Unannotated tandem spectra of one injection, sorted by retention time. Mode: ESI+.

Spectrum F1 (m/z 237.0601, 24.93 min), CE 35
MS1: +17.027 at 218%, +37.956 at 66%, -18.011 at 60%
>33%	146.0566; 166.1223; 192.0469; 209.0232; 219.0546
8-33%	179.1905; 191.0392; 192.9688; 219.9597; 221.0041

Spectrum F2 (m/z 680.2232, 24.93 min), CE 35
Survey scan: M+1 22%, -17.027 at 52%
>33%	307.0734; 364.7459; 530.6703; 662.3102; 663.0039
8-33%	254.9235; 298.9640; 322.7185; 472.7885; 631.4649

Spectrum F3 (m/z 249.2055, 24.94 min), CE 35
>33%	173.0235; 231.0414
8-33%	114.8711; 116.9498; 203.0697
<8%	100.9224; 175.0088; 193.1111; 221.0408; 232.1425

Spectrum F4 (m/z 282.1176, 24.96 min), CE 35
>33%	173.9351; 199.8543; 235.9844; 264.0866
8-33%	131.8279; 193.1053; 237.2401; 241.0123; 249.8484; 266.0409

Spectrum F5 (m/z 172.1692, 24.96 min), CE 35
>33%	98.0940; 126.0313; 128.0631; 153.9971
8-33%	88.0403; 112.0595; 135.9521; 143.8645; 154.9828
<8%	148.9328

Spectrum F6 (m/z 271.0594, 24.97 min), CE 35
>33%	252.1303; 271.0553
8-33%	152.9228; 203.0270; 225.1341; 229.0056; 253.0324
<8%	211.0787; 243.1983; 254.0356

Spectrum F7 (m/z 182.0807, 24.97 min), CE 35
>33%	164.9799
8-33%	136.0013

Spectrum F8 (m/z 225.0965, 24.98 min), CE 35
>33%	206.9799
8-33%	118.9091
<8%	87.0489; 120.9549; 138.8815; 160.8891; 188.9743; 209.0224

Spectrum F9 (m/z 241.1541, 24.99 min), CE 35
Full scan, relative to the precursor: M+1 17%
>33%	195.9911; 223.1595
8-33%	83.9561; 127.9944; 144.0295
<8%	98.0248; 158.0562; 164.0066; 168.1294; 213.1810

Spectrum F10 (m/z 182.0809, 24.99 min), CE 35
>33%	164.9827
8-33%	136.0206

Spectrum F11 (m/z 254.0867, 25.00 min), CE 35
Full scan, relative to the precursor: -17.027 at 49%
>33%	219.0304; 236.1735; 237.0217
8-33%	176.1726; 194.0610; 195.1070; 206.0702; 208.0674; 210.1821; 217.9582

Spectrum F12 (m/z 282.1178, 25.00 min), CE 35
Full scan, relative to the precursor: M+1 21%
>33%	199.9371; 237.2630; 263.0974; 264.1492; 266.1314
8-33%	236.0056; 245.1670; 246.2866; 254.2020; 258.2533

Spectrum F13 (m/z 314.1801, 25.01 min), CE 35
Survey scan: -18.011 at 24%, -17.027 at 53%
>33%	278.8555; 296.1905; 297.0305
8-33%	132.0746; 134.8830; 151.8832; 217.0665; 300.2550; 302.2281; 305.2979

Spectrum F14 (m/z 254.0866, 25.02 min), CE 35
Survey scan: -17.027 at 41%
>33%	194.0096; 208.1618; 210.0587; 219.0216; 236.2091; 236.9869
8-33%	120.9863; 176.0636; 195.0760; 206.0733

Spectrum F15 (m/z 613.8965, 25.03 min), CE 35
>33%	355.1688; 356.2398; 452.0366; 484.1162; 595.2237
8-33%	451.1305; 484.9446; 516.2226; 539.1829; 582.9568

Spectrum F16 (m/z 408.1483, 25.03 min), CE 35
>33%	210.9915; 261.0352; 289.9600
8-33%	204.0845; 228.9184; 389.9360
<8%	228.2495; 245.9437; 279.0035; 308.0363

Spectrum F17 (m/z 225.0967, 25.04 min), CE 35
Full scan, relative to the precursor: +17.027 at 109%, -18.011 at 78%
>33%	206.9352
8-33%	208.9910
<8%	86.9626; 119.0096; 120.9283; 160.9489; 184.0018; 189.0401; 197.1370; 208.1247

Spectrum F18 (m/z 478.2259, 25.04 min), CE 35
>33%	181.9794
8-33%	165.0455
<8%	136.0714; 146.9621; 155.9736; 296.9746; 316.1695; 332.1804; 359.9816; 460.0364

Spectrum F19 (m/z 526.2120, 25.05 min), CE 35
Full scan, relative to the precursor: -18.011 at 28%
>33%	182.0113
8-33%	165.0363; 183.0356; 408.0153; 507.9439
<8%	183.9768; 300.3430; 345.2784; 379.9492; 426.1099

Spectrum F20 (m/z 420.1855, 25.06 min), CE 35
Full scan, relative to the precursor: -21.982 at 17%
>33%	182.0164
8-33%	136.1296; 164.9776
<8%	290.9899; 308.2373; 401.9932

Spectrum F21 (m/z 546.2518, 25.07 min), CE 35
>33%	182.0724; 527.9249
8-33%	164.9627; 365.1855
<8%	236.8435; 343.9623; 361.7421; 384.0301; 501.8992; 510.0561

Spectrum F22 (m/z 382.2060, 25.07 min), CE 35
>33%	132.0409; 220.0960; 235.0238; 244.2210; 364.2997; 365.2489
8-33%	252.9990; 335.9138; 346.3745; 363.6530

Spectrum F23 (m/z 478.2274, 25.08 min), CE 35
>33%	181.9993
8-33%	164.9958
<8%	135.9398; 146.9922; 296.8034; 460.3427

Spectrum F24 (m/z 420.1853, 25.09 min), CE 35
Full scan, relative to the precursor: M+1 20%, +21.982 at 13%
>33%	181.9930
8-33%	165.0596
<8%	136.0228; 308.1509

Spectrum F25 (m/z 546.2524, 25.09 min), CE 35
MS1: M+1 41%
>33%	182.0340; 527.8219
8-33%	165.0000
<8%	236.8717; 344.0616; 364.8425; 365.7620; 384.2623; 427.9513; 510.1289

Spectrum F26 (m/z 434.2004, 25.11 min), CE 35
>33%	182.0808; 302.2286; 335.1204
8-33%	164.9522; 203.0682; 344.1446; 345.1904
<8%	185.1198; 213.0263; 287.1471

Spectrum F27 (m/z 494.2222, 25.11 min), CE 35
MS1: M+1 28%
>33%	150.9438
8-33%	182.0612; 313.2164
<8%	165.0670; 278.7648; 296.9848; 365.0484; 476.3330

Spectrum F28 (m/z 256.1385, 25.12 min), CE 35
>33%	210.1235; 228.1570; 237.9700; 238.9395
8-33%	123.9815; 130.1104; 156.0641; 196.1510; 214.9979; 220.1566

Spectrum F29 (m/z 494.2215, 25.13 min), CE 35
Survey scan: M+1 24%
>33%	151.0597; 312.9350
8-33%	165.0369; 182.0356
<8%	312.1259; 476.0300

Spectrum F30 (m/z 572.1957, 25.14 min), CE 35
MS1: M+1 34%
>33%	182.0204
8-33%	165.0175

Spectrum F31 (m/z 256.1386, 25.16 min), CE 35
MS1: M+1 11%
>33%	130.0844; 210.0986; 238.0794; 239.0334
8-33%	156.0997; 196.1731; 219.9922; 228.1376; 237.1750; 247.2203

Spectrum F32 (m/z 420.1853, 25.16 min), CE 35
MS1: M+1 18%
>33%	182.0233; 183.0554
8-33%	136.0214; 164.9355; 166.0330
<8%	137.1705; 302.9717; 308.0750; 320.7900; 403.2403

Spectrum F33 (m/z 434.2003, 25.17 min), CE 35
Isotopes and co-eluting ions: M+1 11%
>33%	182.0249; 302.1138; 335.2451
8-33%	165.0275; 203.1455; 287.0940; 344.2172; 345.1292
<8%	185.0667; 213.0539

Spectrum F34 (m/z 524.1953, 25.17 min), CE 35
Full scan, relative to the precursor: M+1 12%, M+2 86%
>33%	182.0196
8-33%	165.0772
<8%	343.8969

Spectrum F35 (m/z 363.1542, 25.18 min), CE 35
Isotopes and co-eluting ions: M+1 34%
>33%	181.9745
8-33%	165.0860; 250.0313; 262.9628; 318.9125; 345.0420; 354.3026
<8%	275.0748; 315.1383; 317.2736

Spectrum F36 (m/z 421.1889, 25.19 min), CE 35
>33%	181.9989; 183.0052
8-33%	164.9535; 166.0146
<8%	135.9552; 136.9790; 146.9813; 302.9746; 377.2788; 403.2749

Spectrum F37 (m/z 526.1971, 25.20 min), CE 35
>33%	181.9922
8-33%	165.0476
<8%	182.9916

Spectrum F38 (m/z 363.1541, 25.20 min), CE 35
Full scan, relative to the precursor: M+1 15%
>33%	182.0864
8-33%	136.0108; 201.1108; 344.9970
<8%	183.0437; 215.7885; 226.0035; 267.0042; 317.1880; 346.3044

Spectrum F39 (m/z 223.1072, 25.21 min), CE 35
>33%	207.0516
8-33%	177.0767; 205.1154; 209.0507
<8%	162.9568; 193.1514; 195.0523; 205.9471

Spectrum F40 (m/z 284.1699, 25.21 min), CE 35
>33%	152.0560; 237.9712; 238.8245; 247.2898; 248.1591; 265.2809; 266.1860; 270.0364
8-33%	135.1299; 248.9932

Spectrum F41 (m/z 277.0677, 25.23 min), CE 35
>33%	235.1655; 259.2370
8-33%	176.9905; 230.1719; 258.0986
<8%	132.0411; 187.1284; 231.0855; 248.2999; 249.0505

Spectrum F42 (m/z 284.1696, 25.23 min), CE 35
>33%	95.0186; 148.9923; 152.0514; 182.0490; 238.1216; 239.0243; 247.1379; 249.0947; 266.1865; 270.1237

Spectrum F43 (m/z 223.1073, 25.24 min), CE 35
>33%	206.9679
8-33%	205.0267; 208.9470
<8%	162.9074; 177.0331; 195.1308; 205.9355

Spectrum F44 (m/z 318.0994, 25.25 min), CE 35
>33%	179.0728; 196.9648
<8%	121.9284; 137.0100; 146.9829; 300.0710

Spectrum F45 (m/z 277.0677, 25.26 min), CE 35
>33%	235.2032; 259.1767
8-33%	176.9038; 230.0482; 231.0775; 248.0172; 258.1882
<8%	236.0240; 260.0165; 268.3015

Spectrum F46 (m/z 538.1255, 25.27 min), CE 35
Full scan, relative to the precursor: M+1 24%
>33%	334.0418; 409.1348
8-33%	306.1541; 520.1647
<8%	231.1001; 317.0245

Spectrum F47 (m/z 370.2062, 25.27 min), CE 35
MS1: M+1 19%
>33%	132.0955
8-33%	182.1290; 183.0325
<8%	208.1337; 239.0722; 270.0057; 308.0914; 324.0448; 351.9934; 361.2110

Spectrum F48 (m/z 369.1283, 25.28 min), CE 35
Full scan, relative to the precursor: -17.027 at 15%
>33%	182.0990
8-33%	164.9599; 327.2328; 351.0645
<8%	136.1748; 188.1216; 206.8810; 219.1990; 233.8761; 360.0167

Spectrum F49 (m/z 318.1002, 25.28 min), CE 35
>33%	178.9739; 196.9321
<8%	121.9296; 137.0135; 146.9616; 300.1302

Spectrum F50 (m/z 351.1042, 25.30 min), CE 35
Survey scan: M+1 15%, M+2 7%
>33%	333.1144
8-33%	219.1622; 253.1147
<8%	171.0502; 188.0237; 189.0400; 220.0587; 292.0658; 307.1718; 318.1591

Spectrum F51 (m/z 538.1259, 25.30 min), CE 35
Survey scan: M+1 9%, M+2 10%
>33%	334.0056; 409.0369
8-33%	306.0615; 520.2264
<8%	231.1257; 317.1055

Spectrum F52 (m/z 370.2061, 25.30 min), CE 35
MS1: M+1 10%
>33%	132.0536
<8%	182.1697; 183.0529; 208.0508; 239.1358; 270.1273; 324.1202; 325.9842; 334.7507; 352.0932

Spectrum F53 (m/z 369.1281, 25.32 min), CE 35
>33%	181.9914
8-33%	164.9277; 206.9313; 327.2762; 351.1046
<8%	136.0152; 146.8616; 188.9327; 325.3065; 333.2261

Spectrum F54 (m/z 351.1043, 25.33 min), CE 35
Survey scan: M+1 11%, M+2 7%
>33%	333.1755
8-33%	219.0755; 253.0849; 307.2371; 315.2101
<8%	127.0239; 164.0858; 176.1793; 189.1360; 333.8084

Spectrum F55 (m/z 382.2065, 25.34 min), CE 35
>33%	132.0571; 235.0559; 347.0695; 364.1768
8-33%	149.0958; 166.9453; 220.2325; 253.1277; 328.9890; 372.8691

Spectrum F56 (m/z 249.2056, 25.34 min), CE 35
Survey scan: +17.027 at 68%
>33%	114.8831; 173.0970; 230.9184
8-33%	116.9763; 175.0866
<8%	100.8759; 193.0819; 202.9704; 203.9836; 232.0384

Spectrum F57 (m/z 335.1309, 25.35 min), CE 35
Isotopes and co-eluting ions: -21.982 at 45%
>33%	172.9852
<8%	203.9963; 289.2444; 317.1697; 318.1354

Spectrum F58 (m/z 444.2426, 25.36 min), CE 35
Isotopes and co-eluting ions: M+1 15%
>33%	150.9714; 312.8437
8-33%	400.2025
<8%	312.1213

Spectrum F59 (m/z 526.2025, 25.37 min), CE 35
>33%	182.0318
8-33%	165.0389; 183.1178; 213.2074; 311.1834; 397.1752; 508.3336
<8%	226.9194; 356.9412; 408.1075

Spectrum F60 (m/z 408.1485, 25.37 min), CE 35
>33%	211.0644; 261.1245
8-33%	228.9256; 245.8531
<8%	178.9764; 279.1914; 290.0349; 315.1188; 364.1922; 390.1594

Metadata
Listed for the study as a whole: Petroselinum crispum, blank sample
Mass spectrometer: LTQ-FT (Thermo Fisher Scientific)
Sample: tissue: shoot; organism: Petroselinum crispum; cultivar: Paramount; treatment: greenhouse grown
Dataset: LC-MS analysis of parsley
Accession: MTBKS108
